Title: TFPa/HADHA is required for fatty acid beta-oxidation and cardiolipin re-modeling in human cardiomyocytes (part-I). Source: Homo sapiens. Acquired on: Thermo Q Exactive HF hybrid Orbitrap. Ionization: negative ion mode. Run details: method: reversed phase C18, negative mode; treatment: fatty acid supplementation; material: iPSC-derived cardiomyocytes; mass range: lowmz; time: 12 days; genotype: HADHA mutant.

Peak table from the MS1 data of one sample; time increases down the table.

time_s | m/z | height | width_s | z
292 | 585.3291 | 2.0e5 | 4 | -
292 | 210.0590 | 2.4e5 | 17 | -
292 | 734.5351 | 2.2e5 | 3 | 1
292 | 698.5589 | 1.7e5 | 4 | -
293 | 212.0651 | 8.5e5 | 18 | -
293 | 212.0199 | 7.8e5 | 14 | -
293 | 501.4165 | 3.2e5 | 3 | -
294 | 758.5794 | 8.5e5 | 4 | 1
294 | 209.6466 | 2.3e5 | 5 | -
294 | 215.8975 | 2.1e5 | 23 | -
294 | 209.6403 | 4.5e5 | 6 | -
294 | 744.5643 | 2.7e5 | 3 | 1
294 | 209.8911 | 2.4e5 | 4 | -
294 | 793.5374 | 1.6e5 | 2 | -
294 | 216.6483 | 1.4e5 | 3 | -
295 | 212.0590 | 4.5e5 | 7 | -
295 | 304.2443 | 2.2e5 | 7 | -
295 | 253.2172 | 2.2e5 | 10 | -
295 | 708.4983 | 1.8e5 | 3 | -
295 | 234.9755 | 1.5e5 | 8 | -
296 | 688.4932 | 8.9e5 | 4 | 1
296 | 580.4950 | 7.8e5 | 3 | 1
296 | 570.4662 | 4.8e5 | 3 | 1
296 | 796.5514 | 4.8e5 | 2 | 1
296 | 775.5978 | 4.6e5 | 4 | 1
296 | 204.1442 | 4.3e5 | 4 | -
296 | 597.4852 | 4.2e5 | 3 | -
296 | 742.5409 | 3.3e5 | 4 | -
296 | 204.1502 | 2.6e5 | 3 | -
296 | 204.3953 | 2.2e5 | 4 | -
296 | 215.8919 | 2.1e5 | 3 | -
296 | 898.5814 | 1.9e5 | 2 | -
296 | 534.4886 | 1.6e5 | 2 | -
297 | 212.1322 | 8.1e5 | 9 | 1
297 | 873.5871 | 2.3e5 | 5 | -
298 | 211.2263 | 2.1e5 | 3 | -
298 | 212.9277 | 2.0e5 | 3 | -
298 | 901.5826 | 1.8e5 | 3 | -
298 | 393.3739 | 2.9e5 | 3 | -
298 | 788.9402 | 1.7e5 | 4 | -
299 | 212.9241 | 1.4e5 | 6 | -
300 | 849.4594 | 9.2e5 | 4 | 1
300 | 187.3836 | 8.2e5 | 4 | -
300 | 197.1363 | 8.1e5 | 5 | -
300 | 892.6091 | 5.0e5 | 9 | 1
300 | 197.1421 | 4.3e5 | 5 | -
300 | 187.3889 | 4.3e5 | 4 | -
300 | 197.3871 | 3.6e5 | 5 | -
300 | 187.6345 | 3.5e5 | 4 | -
300 | 779.5643 | 3.3e5 | 4 | -
300 | 689.4967 | 2.8e5 | 4 | -
300 | 269.2487 | 2.8e5 | 3 | -
300 | 789.6341 | 2.4e5 | 2 | -
300 | 788.1386 | 2.3e5 | 2 | -
300 | 187.6397 | 2.1e5 | 5 | -
300 | 197.3929 | 2.1e5 | 4 | -
300 | 210.6485 | 1.7e5 | 3 | -
300 | 146.0236 | 1.6e5 | 3 | -
300 | 445.3539 | 1.6e5 | 3 | -
301 | 313.0785 | 1.4e6 | 3 | 1
301 | 239.0594 | 1.0e6 | 3 | -
301 | 165.0399 | 8.3e5 | 3 | -
301 | 778.5617 | 6.6e5 | 5 | -
301 | 223.0279 | 3.8e5 | 2 | -
301 | 199.1699 | 1.4e5 | 10 | -
301 | 240.0588 | 1.4e5 | 2 | -
302 | 359.1534 | 2.1e5 | 14 | -
302 | 258.2518 | 1.4e5 | 4 | -
302 | 846.5277 | 1.4e5 | 3 | -
303 | 191.1310 | 2.9e5 | 4 | -
303 | 191.1364 | 1.5e5 | 4 | -
303 | 191.3822 | 1.5e5 | 4 | -
303 | 864.4506 | 1.4e5 | 2 | -
303 | 139.0059 | 3.4e5 | 4 | -
303 | 171.1381 | 1.5e5 | 10 | -
303 | 118.0035 | 1.8e5 | 4 | -
303 | 434.3384 | 1.8e5 | 10 | -
304 | 212.0208 | 6.4e5 | 10 | -
304 | 521.3850 | 1.8e5 | 3 | -
304 | 339.2000 | 1.8e5 | 2 | -
304 | 619.4616 | 1.6e5 | 5 | -
304 | 597.4860 | 1.5e5 | 3 | -
304 | 889.5824 | 1.1e6 | 10 | 1
304 | 212.1334 | 7.4e5 | 4 | -
304 | 827.5617 | 3.6e5 | 4 | -
304 | 792.5507 | 3.4e5 | 4 | -
304 | 759.5190 | 2.3e5 | 4 | -
304 | 393.2953 | 2.0e5 | 5 | -
304 | 304.2438 | 1.8e5 | 8 | -
304 | 158.9381 | 1.5e5 | 3 | -
305 | 212.9235 | 1.5e5 | 2 | -
305 | 212.0864 | 9.1e5 | 22 | -
305 | 114.9351 | 3.5e5 | 10 | -
306 | 212.0590 | 4.3e5 | 14 | -
306 | 159.9746 | 4.2e5 | 8 | -
306 | 696.4976 | 3.0e5 | 4 | 1
306 | 208.3524 | 1.7e5 | 28 | -
306 | 864.5762 | 1.2e6 | 3 | 1
306 | 804.5766 | 1.2e6 | 4 | 1
306 | 115.9195 | 6.8e5 | 6 | -
306 | 489.3951 | 6.7e5 | 4 | 1
306 | 836.5455 | 5.5e5 | 6 | -
306 | 826.5573 | 5.4e5 | 5 | -
306 | 136.8905 | 5.3e5 | 6 | -
306 | 760.5163 | 4.7e5 | 5 | -
306 | 367.2440 | 4.2e5 | 9 | -
306 | 786.5313 | 4.0e5 | 4 | 1
306 | 774.5704 | 3.6e5 | 4 | -
306 | 133.0131 | 3.5e5 | 8 | -
306 | 101.9325 | 3.5e5 | 5 | -
306 | 830.5878 | 3.3e5 | 11 | -
306 | 212.0932 | 3.2e5 | 5 | -
306 | 845.6031 | 2.8e5 | 4 | -
306 | 383.1747 | 2.1e5 | 8 | -
306 | 164.0456 | 2.0e5 | 5 | -
306 | 885.5517 | 1.9e5 | 6 | -
306 | 508.3497 | 1.7e5 | 3 | -
307 | 139.0059 | 4.3e5 | 4 | -
307 | 394.2629 | 3.5e5 | 3 | -
307 | 201.0248 | 2.5e5 | 24 | -
307 | 156.9800 | 1.6e5 | 6 | -
307 | 465.3269 | 1.5e5 | 2 | -
307 | 116.9333 | 1.4e5 | 5 | -
307 | 873.5877 | 3.9e5 | 5 | 1
307 | 822.5669 | 2.3e5 | 6 | -
308 | 212.1294 | 8.4e5 | 16 | -
308 | 801.5662 | 2.7e5 | 3 | -
308 | 157.0509 | 1.5e5 | 8 | -
308 | 836.5827 | 9.2e5 | 4 | 1
308 | 135.8936 | 2.2e5 | 7 | -
308 | 134.0348 | 1.8e5 | 10 | -
309 | 212.0651 | 8.2e5 | 16 | -
309 | 393.2844 | 1.5e5 | 3 | -
309 | 288.0308 | 1.5e5 | 7 | -
309 | 1110.7162 | 1.4e5 | 2 | -
309 | 419.3198 | 3.8e5 | 13 | 1
309 | 121.0395 | 1.8e5 | 6 | -
309 | 823.5710 | 1.4e5 | 3 | -
310 | 854.5926 | 1.3e6 | 4 | 1
310 | 449.3125 | 8.7e5 | 8 | 1
310 | 127.0001 | 6.2e5 | 13 | -
310 | 582.5107 | 4.6e5 | 3 | 1
310 | 568.4946 | 3.4e5 | 2 | 1
310 | 287.9943 | 2.6e5 | 7 | -
310 | 230.0487 | 1.9e5 | 9 | -
310 | 796.5510 | 1.7e5 | 5 | -
310 | 585.4857 | 1.7e5 | 3 | -
310 | 508.3763 | 1.6e5 | 3 | -
310 | 481.3307 | 1.4e5 | 5 | -
310 | 107.0238 | 1.4e5 | 5 | -
310 | 812.5830 | 9.2e5 | 3 | 1
310 | 212.0155 | 7.8e5 | 10 | -
310 | 786.5671 | 3.6e5 | 3 | 1
310 | 120.0555 | 3.3e5 | 19 | -
310 | 588.4765 | 2.5e5 | 3 | -
310 | 612.5217 | 2.5e5 | 2 | 1
310 | 552.5002 | 2.1e5 | 3 | -
310 | 211.2276 | 2.0e5 | 4 | -
310 | 142.0400 | 1.8e5 | 4 | -
310 | 116.0242 | 1.8e5 | 11 | -
310 | 615.4954 | 1.7e5 | 2 | 1
310 | 122.0348 | 1.7e5 | 5 | -
310 | 253.2172 | 1.6e5 | 2 | -
310 | 598.5059 | 1.6e5 | 3 | -
311 | 344.1354 | 5.3e5 | 8 | 1
311 | 118.0398 | 3.3e5 | 20 | -
311 | 130.0399 | 2.9e5 | 20 | -
311 | 109.0395 | 2.7e5 | 22 | -
311 | 302.0886 | 1.9e5 | 5 | -
311 | 106.0398 | 4.1e5 | 21 | -
311 | 142.0191 | 2.3e5 | 11 | -
312 | 119.0239 | 2.1e5 | 13 | -
312 | 156.0557 | 1.4e5 | 3 | -
312 | 212.0180 | 8.4e5 | 7 | 1
312 | 132.0555 | 2.4e5 | 14 | -
312 | 198.0587 | 1.7e5 | 10 | -
313 | 381.3738 | 1.6e5 | 3 | -
313 | 121.0283 | 1.5e5 | 4 | -
313 | 822.4401 | 7.6e5 | 6 | 1
313 | 672.4982 | 3.4e5 | 5 | -
313 | 805.5199 | 1.9e5 | 5 | -
313 | 596.5261 | 1.4e5 | 4 | -
314 | 853.6173 | 1.4e6 | 4 | 1
314 | 838.5985 | 3.2e5 | 4 | 1
315 | 180.8791 | 1.0e6 | 4 | -
315 | 722.1588 | 7.2e5 | 4 | -
315 | 180.8843 | 5.2e5 | 4 | -
315 | 785.5096 | 4.4e5 | 4 | -
315 | 715.5761 | 3.5e5 | 3 | 1
315 | 116.9273 | 2.8e5 | 7 | -
315 | 101.7339 | 2.5e5 | 3 | -
315 | 907.5649 | 2.4e5 | 3 | -
315 | 746.8302 | 2.3e5 | 4 | -
315 | 180.6334 | 1.2e6 | 4 | -
315 | 844.5968 | 4.6e5 | 5 | -
315 | 304.2471 | 3.6e5 | 7 | -
315 | 722.1415 | 3.4e5 | 4 | -
315 | 871.6176 | 3.3e5 | 3 | -
315 | 804.5162 | 3.1e5 | 6 | -
315 | 718.4831 | 2.7e5 | 3 | -
315 | 1054.7893 | 2.5e5 | 4 | -
315 | 727.8847 | 2.4e5 | 2 | -
315 | 699.3725 | 2.2e5 | 4 | -
316 | 854.5902 | 1.0e6 | 4 | 1
316 | 303.2328 | 2.0e5 | 10 | -
317 | 843.5939 | 1.4e6 | 6 | -
317 | 311.1686 | 2.0e5 | 10 | -
317 | 753.5279 | 1.7e5 | 3 | -
317 | 866.5926 | 6.7e5 | 10 | 1
317 | 212.0208 | 6.0e5 | 6 | -
317 | 802.5987 | 3.5e5 | 4 | 1
318 | 791.5453 | 1.2e6 | 4 | -
318 | 848.4550 | 3.9e5 | 2 | 1
318 | 325.1841 | 3.1e5 | 11 | -
318 | 811.5287 | 3.1e5 | 3 | -
318 | 241.2170 | 2.4e5 | 21 | -
318 | 786.5292 | 2.0e5 | 3 | -
318 | 187.1376 | 8.7e5 | 5 | 2
318 | 768.5458 | 4.3e5 | 3 | -
318 | 187.3884 | 4.3e5 | 4 | -
318 | 748.1377 | 3.8e5 | 5 | 2
318 | 752.5254 | 3.1e5 | 2 | -
318 | 304.2427 | 2.8e5 | 4 | -
318 | 749.1431 | 2.3e5 | 4 | 3
319 | 748.9158 | 3.5e5 | 5 | 1
319 | 718.5403 | 3.1e5 | 4 | -
319 | 198.1499 | 2.8e5 | 4 | -
319 | 187.3830 | 7.6e5 | 4 | -
319 | 752.5421 | 5.1e5 | 4 | -
319 | 748.8997 | 4.9e5 | 4 | 1
319 | 198.1441 | 4.9e5 | 4 | -
320 | 198.3952 | 2.5e5 | 4 | -
320 | 719.5423 | 2.3e5 | 3 | -
320 | 212.0545 | 2.0e5 | 6 | -
320 | 533.4216 | 1.9e5 | 1 | -
320 | 519.4058 | 4.3e5 | 3 | 1
321 | 894.6239 | 1.1e6 | 5 | 1
321 | 210.1444 | 2.1e5 | 6 | -
321 | 212.0188 | 8.5e5 | 23 | -
321 | 212.0556 | 2.3e5 | 2 | -
321 | 215.8991 | 1.7e5 | 4 | -
322 | 815.6301 | 1.9e5 | 2 | -
322 | 208.3520 | 1.6e5 | 21 | -
322 | 171.1381 | 1.7e5 | 4 | -
323 | 146.0448 | 2.4e5 | 5 | -
323 | 816.5563 | 1.0e6 | 4 | 1
323 | 1175.7769 | 2.7e5 | 2 | -
323 | 180.6287 | 1.9e5 | 2 | -
323 | 687.5452 | 9.0e5 | 3 | 1
323 | 760.5306 | 6.9e5 | 2 | 1
323 | 728.5238 | 4.4e5 | 2 | -
323 | 819.0372 | 4.1e5 | 3 | 1
323 | 174.6284 | 3.4e5 | 2 | -
323 | 230.0486 | 2.4e5 | 2 | -
323 | 174.6328 | 1.4e5 | 3 | -
324 | 710.5128 | 5.3e5 | 2 | -
324 | 378.2755 | 4.6e5 | 3 | -
324 | 764.5247 | 4.2e5 | 4 | -
324 | 819.6694 | 3.3e5 | 3 | -
324 | 191.8909 | 2.1e5 | 4 | -
324 | 201.1446 | 1.4e5 | 4 | -
324 | 744.5531 | 1.1e6 | 4 | 1
324 | 204.6541 | 9.5e5 | 4 | -
324 | 204.8989 | 9.4e5 | 4 | -
324 | 191.6349 | 8.1e5 | 3 | -
324 | 819.6868 | 6.4e5 | 4 | -
324 | 818.1660 | 6.1e5 | 3 | 1
324 | 819.5057 | 5.6e5 | 4 | -
324 | 800.5612 | 4.9e5 | 3 | -
324 | 204.9050 | 4.9e5 | 4 | -
324 | 191.6403 | 4.6e5 | 3 | -
324 | 191.8858 | 3.6e5 | 3 | -
324 | 197.6354 | 1.4e5 | 2 | -
325 | 212.0862 | 7.4e5 | 3 | -
325 | 900.5954 | 1.6e5 | 6 | -
326 | 214.0796 | 5.8e5 | 21 | -
327 | 253.2171 | 2.1e5 | 10 | -
327 | 198.1391 | 2.0e5 | 4 | -
328 | 832.5997 | 6.5e5 | 6 | -
328 | 212.0156 | 6.5e5 | 5 | -
328 | 211.1521 | 2.7e5 | 5 | -
328 | 211.1583 | 1.7e5 | 5 | -
328 | 211.2297 | 1.6e5 | 3 | -
328 | 211.4031 | 1.5e5 | 4 | -
328 | 212.0847 | 7.9e5 | 9 | -
328 | 212.9253 | 1.6e5 | 3 | -
329 | 215.8968 | 1.5e5 | 14 | -
329 | 149.1353 | 3.2e5 | 4 | -
329 | 282.2519 | 2.5e5 | 11 | 1
329 | 149.3823 | 2.3e5 | 4 | -
330 | 894.6242 | 1.0e6 | 5 | 1
330 | 149.1314 | 6.3e5 | 4 | -
330 | 621.5214 | 5.8e5 | 4 | 1
330 | 791.6297 | 4.9e5 | 3 | 1
330 | 696.4880 | 4.8e5 | 3 | 1
330 | 133.0131 | 3.4e5 | 21 | -
330 | 628.5159 | 2.5e5 | 3 | -
330 | 596.2614 | 2.1e5 | 4 | -
330 | 880.6083 | 2.1e5 | 4 | -
330 | 145.6277 | 1.9e5 | 4 | -
330 | 114.9350 | 1.9e5 | 6 | -
331 | 566.5155 | 2.3e5 | 2 | -
331 | 341.1278 | 1.5e5 | 10 | -
331 | 580.5317 | 5.9e5 | 3 | 1
331 | 507.3765 | 2.8e5 | 15 | -
331 | 577.4148 | 2.2e5 | 23 | -
332 | 852.6134 | 9.7e5 | 4 | 1
332 | 313.0785 | 7.4e5 | 4 | -
332 | 786.6116 | 4.8e5 | 4 | 1
332 | 826.5980 | 3.8e5 | 3 | 1
332 | 212.0590 | 3.5e5 | 7 | -
332 | 179.1310 | 2.9e5 | 3 | -
332 | 807.5953 | 2.4e5 | 3 | -
332 | 450.3150 | 1.8e5 | 3 | -
332 | 699.5782 | 1.8e5 | 4 | -
332 | 473.3999 | 1.6e5 | 4 | -
332 | 798.5275 | 1.6e5 | 2 | -
332 | 838.5995 | 1.6e5 | 3 | -
332 | 179.1359 | 1.6e5 | 3 | -
332 | 179.3820 | 1.5e5 | 2 | -
332 | 166.0396 | 1.5e5 | 1 | -
332 | 212.0651 | 7.8e5 | 11 | -
332 | 901.6190 | 4.4e5 | 4 | 1
332 | 776.5529 | 3.3e5 | 4 | -
332 | 223.0278 | 2.8e5 | 3 | -
332 | 824.5829 | 1.4e5 | 4 | -
332 | 816.4506 | 1.4e5 | 2 | -
333 | 165.0399 | 1.0e6 | 4 | -
333 | 212.1329 | 8.0e5 | 3 | 1
333 | 239.0593 | 7.8e5 | 3 | -
333 | 673.5061 | 2.5e5 | 7 | 1
333 | 211.2270 | 2.0e5 | 10 | -
334 | 393.2840 | 1.9e5 | 3 | -
334 | 208.3530 | 1.5e5 | 6 | -
334 | 562.5203 | 2.6e5 | 4 | 1
334 | 623.4900 | 1.9e5 | 4 | -
334 | 118.0034 | 1.7e5 | 12 | -
334 | 211.2298 | 1.4e5 | 4 | -
335 | 625.5169 | 1.2e6 | 4 | 1
335 | 866.4662 | 8.0e5 | 3 | 1
335 | 598.4981 | 6.8e5 | 4 | -
335 | 134.8934 | 4.2e5 | 4 | -
335 | 139.0059 | 3.7e5 | 5 | -
335 | 762.5445 | 3.2e5 | 3 | -
335 | 829.5373 | 2.1e5 | 3 | -
335 | 212.9276 | 1.9e5 | 3 | -
335 | 762.5077 | 1.5e5 | 3 | -
335 | 951.5892 | 1.5e5 | 3 | -
335 | 191.6349 | 1.3e6 | 4 | 2
335 | 191.6405 | 6.6e5 | 3 | 2
335 | 191.8857 | 6.2e5 | 3 | -
335 | 212.0899 | 4.2e5 | 14 | -
335 | 191.8913 | 3.2e5 | 4 | -
335 | 766.1511 | 2.6e5 | 4 | 2
335 | 766.9102 | 1.7e5 | 4 | -
336 | 212.0158 | 6.5e5 | 3 | -
336 | 848.5428 | 2.7e5 | 5 | 1
336 | 697.5629 | 1.8e5 | 5 | 1
336 | 114.9350 | 1.8e5 | 5 | -
336 | 833.6100 | 1.6e5 | 6 | -
336 | 878.6279 | 1.5e5 | 4 | -
336 | 239.0952 | 1.4e5 | 7 | -
336 | 185.6349 | 3.2e5 | 4 | -
336 | 185.6400 | 1.6e5 | 4 | -
337 | 394.2629 | 3.0e5 | 8 | -
337 | 762.5696 | 2.7e5 | 3 | -
337 | 214.0801 | 5.7e5 | 7 | -
337 | 212.0522 | 1.4e5 | 6 | -
338 | 699.5212 | 3.8e5 | 5 | 1
338 | 212.0933 | 2.7e5 | 17 | -
338 | 824.5427 | 1.5e5 | 4 | -
338 | 134.0348 | 1.8e5 | 3 | -
338 | 164.0456 | 1.6e5 | 4 | -
339 | 212.0849 | 8.4e5 | 20 | -
339 | 141.0001 | 5.8e5 | 69 | -
339 | 854.6281 | 4.7e5 | 6 | 1
339 | 806.5928 | 4.2e5 | 4 | 1
339 | 359.1534 | 2.2e5 | 11 | -
339 | 146.0236 | 1.6e5 | 2 | -
339 | 155.0703 | 1.4e5 | 14 | -
340 | 788.5830 | 7.6e5 | 4 | 1
340 | 212.0157 | 7.1e5 | 4 | -
340 | 139.0059 | 3.2e5 | 7 | -
340 | 367.2440 | 2.9e5 | 25 | 1
340 | 215.8999 | 1.5e5 | 9 | -
340 | 115.0752 | 1.5e5 | 5 | -
340 | 208.3499 | 1.4e5 | 8 | -
340 | 121.0395 | 1.4e5 | 4 | -
341 | 935.5961 | 1.8e5 | 2 | -
341 | 698.5126 | 1.6e5 | 4 | -
341 | 187.6362 | 9.4e5 | 4 | -
341 | 212.1327 | 7.7e5 | 8 | -
341 | 850.4707 | 6.2e5 | 5 | 1
341 | 187.6416 | 5.1e5 | 4 | -
341 | 187.8870 | 4.5e5 | 4 | -
341 | 832.5496 | 3.5e5 | 5 | 1
341 | 187.8924 | 2.5e5 | 4 | -
341 | 813.5414 | 2.4e5 | 3 | -
341 | 211.2269 | 2.1e5 | 4 | -
341 | 880.6452 | 2.0e5 | 3 | 1
